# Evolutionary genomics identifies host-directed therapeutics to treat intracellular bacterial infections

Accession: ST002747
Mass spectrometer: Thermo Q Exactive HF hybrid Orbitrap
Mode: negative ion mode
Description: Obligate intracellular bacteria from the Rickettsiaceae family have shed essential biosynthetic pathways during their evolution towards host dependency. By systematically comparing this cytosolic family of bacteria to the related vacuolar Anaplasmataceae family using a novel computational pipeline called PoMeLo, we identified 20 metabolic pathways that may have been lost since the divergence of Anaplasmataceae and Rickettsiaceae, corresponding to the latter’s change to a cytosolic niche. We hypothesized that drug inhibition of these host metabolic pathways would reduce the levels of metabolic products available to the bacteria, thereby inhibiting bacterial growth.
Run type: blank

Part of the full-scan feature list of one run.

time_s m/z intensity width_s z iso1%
719 383.3168 9.0e4 7 - -
720 824.6182 2.5e5 14 1 33
720 1095.8351 1.9e5 8 1 43
720 460.3305 1.5e5 11 - -
720 423.4208 1.2e5 6 - -
720 1007.7868 1.0e5 7 - -
720 327.1906 8.3e4 7 - -
720 689.5371 1.4e5 19 - -
720 1121.8758 1.2e5 7 - -
720 425.1805 1.1e5 5 - -
720 654.5794 1.1e5 14 - -
720 662.5379 1.1e5 5 - -
720 706.5665 1.0e5 3 - -
720 625.4515 9.5e4 9 - -
720 234.9755 9.0e4 4 - -
720 779.5971 8.5e4 3 - -
720 421.2993 8.3e4 7 - -
720 939.7053 7.4e4 2 - -
720 365.2672 2.5e5 36 - -
720 979.7637 2.0e5 17 - -
720 1094.8358 1.7e5 7 - -
720 796.5987 1.2e5 7 1 75
720 1015.8268 1.2e5 3 - -
720 1110.8614 1.1e5 3 - -
720 651.6060 1.1e5 4 - -
720 308.2677 1.1e5 32 - -
720 325.1675 1.0e5 7 - -
720 436.3105 8.4e4 2 - -
721 1006.7851 2.4e5 10 - -
721 627.5524 1.5e5 17 - -
721 640.5250 1.3e5 19 - -
721 353.3426 1.0e5 5 - -
721 655.5459 8.1e4 4 - -
721 675.3908 3.1e5 32 - -
721 605.4468 1.2e5 4 - -
721 753.5487 1.2e5 11 - -
721 402.2941 1.1e5 4 - -
721 439.3788 1.0e5 10 - -
721 389.2746 7.2e4 12 - -
722 401.8988 2.2e5 17 - -
722 987.7926 2.1e5 19 1 90
722 508.3728 1.3e5 12 - -
722 717.5716 1.2e5 4 - -
722 638.5093 9.5e4 5 - -
722 369.1273 1.8e5 9 - -
722 706.5570 1.5e5 5 - -
722 874.7067 1.3e5 6 - -
722 231.1236 9.3e4 2 - -
723 691.5483 1.2e5 9 - -
723 341.2063 9.7e4 4 - -
723 561.3041 2.9e5 13 - -
723 978.7661 2.6e5 10 - -
723 633.3439 2.5e5 14 - -
723 805.6249 2.3e5 13 - -
723 896.6576 1.7e5 17 - -
723 676.3929 1.6e5 31 - -
723 438.2941 1.2e5 7 - -
723 251.2016 1.1e5 13 - -
723 347.8607 1.1e5 15 - -
723 239.2014 1.1e5 13 - -
723 406.1855 9.5e4 5 - -
723 383.1750 9.5e4 3 - -
724 639.5213 2.5e5 50 - -
724 481.1241 2.4e5 11 - -
724 782.5700 1.6e5 12 - -
724 636.5218 1.6e5 11 - -
724 377.2872 1.3e5 12 - -
724 461.2917 1.3e5 18 - -
724 411.3479 1.2e5 6 - -
724 1244.8625 1.1e5 4 - -
724 1316.0769 9.4e4 3 - -
724 853.6101 8.0e4 3 - -
724 347.1514 7.4e4 3 - -
724 1286.9105 2.3e5 13 - -
724 374.8798 1.7e5 19 - -
724 1180.8652 1.4e5 9 - -
724 760.6197 8.9e4 4 - -
724 877.6649 2.5e5 15 - -
724 893.6825 2.3e5 18 - -
724 313.2386 1.3e5 10 - -
724 301.2172 9.2e4 5 - -
725 598.5173 3.0e5 29 - -
725 850.6374 1.8e5 15 - -
725 459.8580 1.4e5 8 - -
725 832.6603 1.2e5 7 - -
725 370.2442 1.2e5 10 - -
725 835.6199 1.0e5 3 - -
725 941.7842 2.2e5 10 - -
725 418.3257 2.1e5 25 - -
725 667.5525 1.6e5 41 - -
725 620.4643 1.1e5 13 - -
725 634.5065 1.0e5 37 - -
725 231.1233 9.8e4 4 - -
725 1406.1017 9.5e4 2 - -
726 1223.9158 3.1e5 10 - -
726 586.3277 2.5e5 27 - -
726 1196.8447 1.9e5 7 - -
726 795.5964 1.8e5 21 - -
726 1110.8633 1.7e5 7 1 87
726 245.8946 1.6e5 41 - -
726 1167.8740 1.6e5 11 - -
726 555.2208 1.4e5 5 - -
726 311.1792 1.4e5 4 - -
726 1191.9280 1.2e5 4 - -
726 498.1705 1.1e5 4 - -
726 1261.8922 9.7e4 3 - -
726 849.6332 2.2e5 14 - -
726 425.2912 1.2e5 23 - -
726 486.8766 8.5e4 5 - -
727 379.2687 2.2e5 24 - -
727 920.7148 2.2e5 13 - -
727 1139.8845 1.7e5 9 - -
727 873.7047 1.5e5 13 - -
727 266.2126 1.4e5 16 - -
727 666.5406 1.4e5 10 - -
727 1283.9353 1.1e5 7 - -
727 615.5396 2.1e5 19 - -
727 942.7863 1.8e5 8 - -
727 1210.9215 2.2e5 16 - -
727 1224.9183 2.1e5 6 - -
727 316.9209 2.0e5 13 - -
727 706.5627 2.0e5 6 - -
727 878.6675 1.9e5 15 - -
727 519.1496 1.5e5 32 - -
727 651.6054 1.3e5 3 - -
727 239.0595 1.0e5 2 - -
728 1135.9080 2.6e5 8 - -
728 919.7122 2.5e5 17 - -
728 1138.8818 2.3e5 13 - -
728 619.4625 1.9e5 22 - -
728 353.3425 1.8e5 6 - -
728 622.4778 1.5e5 3 - -
728 1249.9976 1.3e5 4 - -
728 1165.9020 1.2e5 6 - -
728 1079.8254 1.1e5 5 - -
728 1145.9266 1.0e5 3 - -
728 395.2447 9.1e4 7 - -
728 1285.9095 2.2e5 7 - -
728 778.5963 2.1e5 16 - -
728 1197.8469 1.8e5 5 - -
728 1049.8039 1.7e5 13 1 102
728 1287.9118 1.5e5 9 - -
728 599.5225 1.4e5 18 - -
728 951.6474 1.3e5 2 - -
728 1016.8269 1.1e5 6 - -
729 1222.9122 2.9e5 7 - -
729 493.3593 1.8e5 16 - -
729 1407.1021 1.4e5 3 - -
729 232.1704 1.2e5 3 - -
729 1091.8511 2.6e5 12 - -
729 806.6277 1.7e5 15 - -
729 532.4726 1.5e5 13 - -
729 759.6178 1.4e5 6 - -
729 921.7147 1.3e5 11 - -
729 1211.9216 1.2e5 6 - -
730 607.4585 1.9e5 30 - -
730 1268.8893 1.4e5 13 - -
730 879.6681 1.2e5 6 - -
730 587.5084 1.7e5 23 - -
730 1265.9097 1.7e5 10 - -
730 423.4210 1.7e5 24 - -
730 508.3735 1.6e5 18 - -
730 333.2801 1.5e5 39 - -
730 383.1437 1.4e5 7 - -
730 409.4054 1.3e5 5 - -
730 1231.9817 1.2e5 3 - -
730 498.1707 9.4e4 3 - -
730 703.5531 2.8e5 24 1 55
730 680.5561 2.5e5 37 - -
730 445.3539 2.3e5 24 - -
730 443.2836 1.9e5 15 - -
730 1295.9511 1.8e5 10 - -
730 623.4890 1.5e5 40 - -
730 1094.8458 1.4e5 12 1 78
730 1062.8342 1.1e5 3 - -
730 425.1814 1.0e5 6 - -
731 383.3167 1.6e5 11 - -
731 223.0279 2.2e5 3 - -
731 682.5713 2.0e5 47 - -
731 1166.8737 1.9e5 6 - -
731 453.3953 1.5e5 3 - -
732 1256.0493 3.0e5 17 - -
732 1061.8339 2.1e5 13 - -
732 1266.9112 2.0e5 12 - -
732 706.5696 1.3e5 10 - -
732 627.5210 1.1e5 3 - -
732 652.5249 2.4e5 17 - -
732 1294.9494 2.2e5 13 - -
732 1296.9526 2.1e5 8 - -
732 577.4153 2.0e5 20 - -
732 622.4777 1.7e5 20 - -
732 1312.9301 1.7e5 8 - -
732 709.5313 1.6e5 8 - -
732 626.5092 1.6e5 29 - -
732 407.1692 1.2e5 8 - -
732 553.2668 1.2e5 7 - -
733 465.3249 2.7e5 19 - -
733 1207.9478 2.6e5 7 - -
733 495.1398 2.2e5 7 - -
733 637.5057 2.1e5 29 - -
